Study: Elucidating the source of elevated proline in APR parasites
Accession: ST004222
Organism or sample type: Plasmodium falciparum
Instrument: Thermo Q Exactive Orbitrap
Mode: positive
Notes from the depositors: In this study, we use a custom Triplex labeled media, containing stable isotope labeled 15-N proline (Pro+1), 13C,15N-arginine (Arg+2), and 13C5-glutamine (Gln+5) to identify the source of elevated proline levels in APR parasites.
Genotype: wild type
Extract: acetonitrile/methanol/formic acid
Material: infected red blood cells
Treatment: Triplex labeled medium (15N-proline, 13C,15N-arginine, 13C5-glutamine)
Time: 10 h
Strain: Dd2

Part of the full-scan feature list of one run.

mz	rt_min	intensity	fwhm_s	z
577.520	1.92	6.2e6	4	1
605.552	1.92	3.5e6	4	1
575.505	1.92	2.8e6	4	1
158.027	1.93	1.1e7	7	-
215.094	1.93	4.3e6	7	-
216.086	1.93	1.9e6	7	-
100.076	1.96	1.1e7	35	-
100.076	2.01	1.1e7	4	-
100.076	2.06	1.1e7	1	-
124.087	2.17	9.6e6	25	-
100.076	2.17	1.1e7	7	-
301.119	2.25	1.6e6	7	-
228.196	2.26	2.7e7	3	1
328.322	2.26	4.0e6	2	1
175.149	2.26	2.4e6	3	1
193.159	2.26	4.2e6	2	1
211.170	2.26	4.0e6	2	1
214.181	2.26	5.8e6	3	1
300.290	2.26	2.5e6	2	1
226.181	2.27	6.6e6	2	1
111.020	2.46	7.0e6	1	-
112.018	2.46	2.4e6	1	-
124.087	2.47	9.3e6	15	-
650.138	2.47	2.2e6	21	-
111.020	2.48	1.8e6	1	-
100.076	2.58	1.1e7	15	-
669.181	2.66	3.2e7	21	1
667.185	2.66	2.2e6	21	-
657.205	2.66	1.9e6	17	1
616.178	2.66	1.4e8	18	1
652.155	2.66	1.6e7	20	1
614.182	2.66	9.4e6	17	-
651.145	2.68	3.7e6	28	-
615.186	2.68	3.4e6	17	-
619.186	2.68	1.7e6	20	-
139.988	2.72	2.1e6	1	-
111.020	2.73	4.1e6	1	-
700.139	2.73	1.9e6	15	-
684.144	2.73	1.8e6	15	-
112.018	2.73	1.6e6	1	-
124.087	2.80	8.2e6	4	-
172.957	2.83	5.1e6	5	1
110.020	2.83	4.4e6	2	-
182.986	2.83	3.1e6	5	-
98.512	2.83	2.1e6	1	-
111.020	2.83	2.0e6	1	-
139.988	2.83	1.9e6	6	-
184.986	2.83	1.7e6	12	-
632.172	2.86	8.8e6	22	1
668.149	2.86	4.7e6	28	-
110.020	2.87	2.5e6	1	-
685.176	2.87	1.9e6	13	1
110.020	2.88	2.4e6	1	-
669.136	2.90	1.7e6	16	-
667.141	2.90	6.3e6	20	-
650.138	2.90	4.3e6	9	-
666.133	2.90	3.5e6	17	-
631.164	2.90	2.6e6	21	-
120.045	2.97	2.1e6	13	-
100.076	2.99	1.0e7	2	-
100.076	3.03	1.1e7	5	-
192.052	3.04	7.2e6	12	1
124.087	3.11	9.1e6	23	-
100.076	3.15	1.0e7	1	-
347.124	3.27	2.0e6	24	1
100.076	3.39	1.0e7	4	-
678.178	3.41	1.8e6	12	-
355.064	3.48	3.9e6	18	1
110.020	3.53	3.9e6	3	-
182.986	3.53	2.9e6	8	1
98.512	3.53	2.7e6	3	-
111.020	3.53	1.8e6	16	-
172.957	3.54	8.4e6	3	1
131.930	3.54	2.6e6	3	1
139.988	3.54	2.3e6	21	1
124.040	3.59	3.1e6	8	1
124.087	3.62	8.1e6	31	-
100.076	3.63	1.0e7	1	-
123.056	3.64	1.0e7	15	-
664.199	3.65	4.2e6	10	1
100.076	3.68	1.0e7	1	-
618.157	3.70	3.2e6	12	1
654.134	3.75	2.2e6	13	-
100.076	3.83	1.1e7	8	-
100.076	3.86	1.0e7	1	-
650.183	3.95	1.9e6	9	1
100.076	3.97	1.1e7	5	-
118.065	4.05	1.9e6	7	-
130.159	4.10	1.9e6	1	-
100.076	4.15	1.1e7	2	-
130.159	4.17	2.4e6	4	-
130.159	4.18	2.6e6	1	-
100.076	4.24	1.1e7	7	-
100.076	4.27	1.1e7	4	-
153.041	4.28	4.2e6	15	-
100.076	4.36	1.1e7	1	-
130.159	4.39	5.9e6	13	-
617.181	4.39	2.1e6	27	-
100.076	4.45	1.1e7	7	-
616.178	4.47	5.2e6	26	-
100.076	4.48	1.0e7	2	-
130.159	4.51	3.1e6	2	-
110.020	4.53	6.1e6	6	1
98.512	4.53	4.0e6	6	-
158.027	4.55	1.0e7	46	-
186.222	4.58	3.0e6	6	-
124.087	4.58	3.1e6	3	-
150.055	4.60	3.3e6	9	1
164.057	4.60	1.9e6	9	-
168.066	4.60	1.8e6	8	1
130.159	4.64	9.1e6	9	1
134.045	4.66	3.6e6	6	-
100.076	4.70	1.1e7	3	-
100.076	4.72	1.0e7	2	-
137.046	4.75	5.7e7	8	1
144.982	4.76	3.2e6	44	-
313.274	4.80	2.1e6	3	1
591.536	4.82	4.1e6	5	1
623.504	4.82	2.1e6	4	1
577.520	4.82	5.7e7	5	1
603.536	4.82	5.6e7	5	1
601.520	4.82	3.2e7	5	1
575.505	4.82	2.5e7	4	1
605.551	4.82	2.3e7	5	1
599.505	4.82	1.4e7	5	1
625.520	4.82	8.9e6	5	1
573.489	4.82	8.4e6	4	1
339.290	4.82	4.9e6	4	1
589.520	4.82	3.8e6	5	1
549.489	4.82	3.5e6	5	1
597.489	4.82	3.1e6	4	1
653.551	4.82	3.0e6	5	1
563.505	4.82	2.7e6	4	1
651.536	4.82	2.6e6	4	1
629.551	4.82	1.7e6	5	1
337.274	4.82	1.7e6	4	-
627.536	4.83	7.0e6	5	1
749.534	4.83	1.8e6	4	1
616.178	4.88	2.6e7	8	-
669.181	4.88	4.9e6	7	1
652.155	4.88	2.1e6	7	1
617.181	4.90	1.1e7	8	1
110.020	4.91	7.8e6	2	-
98.512	4.91	6.2e6	2	-
154.991	4.91	2.2e6	2	-
113.964	4.91	2.0e6	3	-
98.512	4.95	6.3e6	2	-
118.065	4.98	4.2e6	43	-
214.090	5.00	5.0e7	68	1
158.027	5.00	1.4e7	65	1
100.076	5.01	1.3e7	5	-
141.001	5.01	5.4e6	63	-
154.991	5.02	2.7e6	2	1
100.076	5.05	1.3e7	1	-
113.964	5.07	2.9e6	4	1
100.076	5.10	1.3e7	3	-
110.020	5.10	1.0e7	5	1
98.512	5.10	7.9e6	4	-
182.986	5.10	5.0e6	6	-
141.959	5.10	2.6e6	6	1
124.087	5.14	2.0e6	3	-
124.087	5.16	2.0e6	2	-
674.137	5.17	2.4e6	17	1
100.076	5.20	1.2e7	1	-
110.020	5.23	4.7e6	7	1
98.512	5.26	3.4e6	7	-
154.991	5.26	1.6e6	3	-
152.057	5.34	4.0e6	6	1
752.560	5.36	6.4e6	4	1
750.544	5.36	3.9e6	5	1
174.039	5.36	2.1e6	7	1
724.529	5.37	3.7e6	4	1
516.245	5.37	1.9e6	5	1
100.076	5.38	1.1e7	2	-
768.555	5.40	5.4e6	5	1
766.539	5.41	6.6e6	5	1
764.524	5.41	2.9e6	4	1
384.116	5.42	1.9e6	14	-
326.379	5.42	1.8e6	7	-
740.524	5.43	9.4e6	6	1
738.508	5.43	4.4e6	5	1
744.555	5.45	1.3e7	4	1
746.570	5.46	5.1e6	5	1
742.539	5.46	9.8e6	5	1
360.363	5.48	3.0e6	6	1
718.539	5.49	2.3e7	6	1
716.524	5.51	1.7e7	6	1
714.508	5.51	9.8e6	6	1
332.332	5.51	3.8e7	6	1
704.524	5.51	2.4e6	6	1
690.508	5.54	4.6e6	6	1
339.290	5.56	2.1e6	5	1
304.300	5.57	3.8e7	5	1
732.555	5.62	1.8e6	4	-
100.076	5.64	1.3e7	2	-
300.290	5.65	3.4e6	6	1
228.269	5.68	5.2e6	6	1
358.368	5.68	1.6e6	6	1
100.076	5.69	1.3e7	6	1
242.285	5.73	9.3e6	5	1
100.076	5.74	1.2e7	1	-
244.264	5.75	4.3e6	6	1
302.306	5.75	2.9e6	7	1
200.238	5.75	1.9e6	6	1
266.075	5.77	7.8e6	6	1
244.093	5.79	2.4e6	6	1
112.051	5.80	8.7e6	6	1
214.253	5.80	5.3e6	6	1
100.076	5.81	1.2e7	3	1
231.171	5.81	2.3e6	7	1
288.290	5.83	2.1e6	5	1
217.155	5.84	4.0e6	7	-
100.076	5.89	1.3e7	3	-
130.159	5.91	2.1e7	7	1
250.080	5.92	2.5e6	6	-
100.076	5.94	1.3e7	2	-
228.269	5.95	2.1e6	5	-
203.139	5.96	1.5e7	6	-
100.076	5.98	1.2e7	2	-
327.338	5.98	2.1e6	5	1
110.020	6.01	2.4e6	6	-
144.982	6.07	3.4e6	24	1
182.986	6.12	5.2e6	5	1
141.959	6.12	2.8e6	3	1
110.020	6.12	2.0e6	4	-
100.076	6.24	1.3e7	11	1
454.294	6.28	1.8e6	4	1
141.959	6.32	2.0e6	3	-
182.986	6.41	5.9e6	2	1
141.959	6.41	3.1e6	2	1
159.970	6.41	1.8e6	2	1
766.576	6.46	2.0e6	4	1
782.570	6.51	7.4e6	7	1
780.555	6.51	2.5e6	4	1
744.591	6.53	2.5e6	4	1
428.374	6.54	3.3e6	4	1
786.601	6.55	2.1e7	5	1
788.617	6.55	1.8e7	5	1
784.586	6.56	1.0e7	5	1
730.576	6.56	1.8e6	4	1
774.601	6.57	7.8e6	6	1
84.508	6.58	5.6e6	2	-
84.619	6.58	3.1e6	2	-
772.586	6.59	3.7e6	6	1
84.508	6.60	7.3e6	1	-
84.507	6.60	2.5e6	1	-
760.586	6.60	1.7e8	7	1
84.620	6.60	3.4e6	6	-
758.570	6.61	5.2e7	7	1
84.284	6.61	2.2e6	5	-
84.508	6.62	7.1e6	2	-
125.000	6.63	2.5e6	11	1
184.074	6.63	2.8e7	11	-
746.571	6.63	2.1e7	6	1
756.555	6.63	1.4e7	7	1
744.555	6.63	4.2e6	6	1
84.508	6.63	6.7e6	4	-
732.555	6.64	4.1e7	6	1
748.584	6.64	4.4e6	6	1
81.393	6.64	1.9e6	3	-
734.570	6.65	4.0e7	6	1
730.540	6.65	6.6e6	6	1
128.131	6.65	1.8e6	1	-
81.617	6.65	1.7e6	6	-
720.555	6.66	9.2e6	6	-
718.540	6.66	3.5e6	6	1
128.131	6.67	5.0e6	1	-
721.559	6.68	3.9e6	6	1
704.524	6.68	5.3e6	5	1
706.539	6.69	1.5e7	5	1
174.137	6.70	1.4e7	5	1
127.125	6.70	1.9e6	5	-
128.131	6.70	8.9e6	2	1
754.538	6.71	1.7e6	7	1
728.523	6.72	1.9e6	7	1
692.524	6.72	1.9e6	4	1
678.508	6.74	2.0e6	3	1
100.076	6.83	1.0e7	2	-
74.096	6.96	1.7e6	3	-
184.074	6.96	2.9e6	6	1
678.472	6.96	1.7e6	6	1
74.096	6.98	2.4e6	1	-
74.096	7.00	2.8e6	3	-
100.076	7.01	1.0e7	5	-
650.440	7.09	4.0e6	5	1
705.591	7.12	2.0e6	3	1
731.607	7.12	1.9e6	4	1
729.592	7.12	1.7e6	3	1
90.977	7.13	4.7e6	2	-
703.576	7.17	5.9e6	5	1
90.977	7.17	5.8e7	1	-
104.107	7.17	2.0e6	6	-
226.865	7.17	1.9e6	8	-
725.558	7.18	1.8e7	5	1
90.977	7.20	7.7e7	2	-
236.072	7.20	2.3e6	7	-
226.952	7.21	3.1e8	9	1
158.964	7.21	1.1e8	9	1
430.914	7.21	6.5e7	9	-
362.927	7.21	6.1e7	9	-
498.902	7.21	3.1e7	8	-
566.889	7.21	2.6e7	8	1
634.877	7.21	2.1e7	7	1
702.864	7.21	1.7e7	7	1
294.939	7.21	1.5e7	9	1
770.852	7.21	6.8e6	7	1
736.858	7.21	1.9e6	6	1
431.918	7.22	4.8e6	8	1
363.930	7.22	3.5e6	9	1
499.905	7.22	2.6e6	8	-
723.542	7.24	2.5e6	7	-
711.542	7.25	2.1e6	6	-
90.977	7.25	6.7e7	3	-
697.527	7.29	2.7e6	5	1
144.982	7.34	2.6e6	4	1
170.101	7.38	5.3e6	4	-
126.137	7.38	4.1e6	5	1
306.076	7.38	2.5e6	4	-
80.131	7.39	2.9e6	5	1
100.076	7.41	1.1e7	2	-
100.076	7.44	1.1e7	2	1
164.930	7.45	8.2e6	4	-
144.982	7.46	2.7e6	2	1
142.948	7.47	8.0e6	4	-
262.907	7.47	3.3e6	3	-
382.866	7.47	2.0e6	2	-
100.076	7.48	1.1e7	3	-
87.044	7.49	5.3e6	1	-
91.058	7.49	3.6e6	1	-
86.060	7.49	5.1e6	2	-
180.904	7.50	3.7e6	3	-
158.922	7.50	2.1e6	3	-
104.071	7.50	1.5e7	3	1
108.084	7.50	9.6e6	4	-
91.058	7.50	4.5e6	3	-
87.044	7.51	7.6e6	2	1
86.060	7.51	5.8e6	3	1
90.074	7.51	3.5e6	3	-
196.878	7.52	8.3e6	8	-
179.983	7.52	1.9e6	2	1
144.982	7.52	5.0e6	1	-
146.981	7.52	2.3e6	1	-
206.886	7.54	1.0e7	4	1
290.848	7.54	6.6e6	4	1
122.925	7.55	2.3e7	5	1
212.852	7.55	2.2e7	5	-
174.896	7.55	8.6e6	7	-
214.850	7.55	4.8e6	5	-
274.874	7.55	4.0e6	5	1
296.814	7.55	1.7e6	4	-
144.982	7.55	5.3e6	1	-
146.981	7.55	2.3e6	1	-
182.986	7.56	3.3e6	2	1
141.959	7.56	2.1e6	1	-
153.077	7.58	5.8e6	4	-
135.067	7.58	2.8e6	4	-
560.312	7.58	2.3e6	5	1
228.989	7.58	2.0e6	3	-
148.061	7.58	1.9e6	4	1
518.302	7.60	4.8e6	4	1
182.986	7.62	2.0e6	2	-
562.328	7.62	5.0e6	4	1
182.986	7.65	3.1e6	1	-
504.286	7.65	1.9e6	3	1
141.959	7.65	1.9e6	1	-
123.055	7.67	8.6e6	5	1
255.098	7.67	5.7e6	5	1
144.982	7.68	9.5e6	1	-
182.986	7.68	9.0e6	1	1
141.959	7.68	5.7e6	1	-
146.981	7.68	4.5e6	1	-
110.020	7.68	4.3e6	1	-
98.512	7.68	3.7e6	1	-
159.969	7.68	2.9e6	1	-
113.964	7.68	2.2e6	1	-
138.996	7.68	2.0e6	1	-
100.076	7.70	1.1e7	5	-
144.982	7.71	1.1e7	1	1
328.916	7.71	1.7e6	2	-
121.966	7.71	1.7e6	1	-
182.986	7.71	7.7e6	1	1
141.959	7.71	4.7e6	1	-
110.020	7.71	3.6e6	1	-
98.512	7.71	3.0e6	1	-
159.969	7.71	2.5e6	1	-
113.964	7.71	2.3e6	1	-
287.889	7.71	2.3e6	2	-
138.996	7.71	2.0e6	1	-
305.900	7.71	1.9e6	2	-
144.982	7.73	1.8e7	1	1
100.076	7.73	1.2e7	3	-
182.986	7.73	7.8e6	1	1
141.959	7.73	4.7e6	1	-
159.969	7.73	2.5e6	1	-
110.020	7.73	2.4e6	1	-
98.512	7.73	2.0e6	1	-
103.956	7.73	1.8e6	1	-
138.996	7.73	1.8e6	1	-
113.964	7.73	1.7e6	1	-
496.341	7.74	2.1e6	5	1
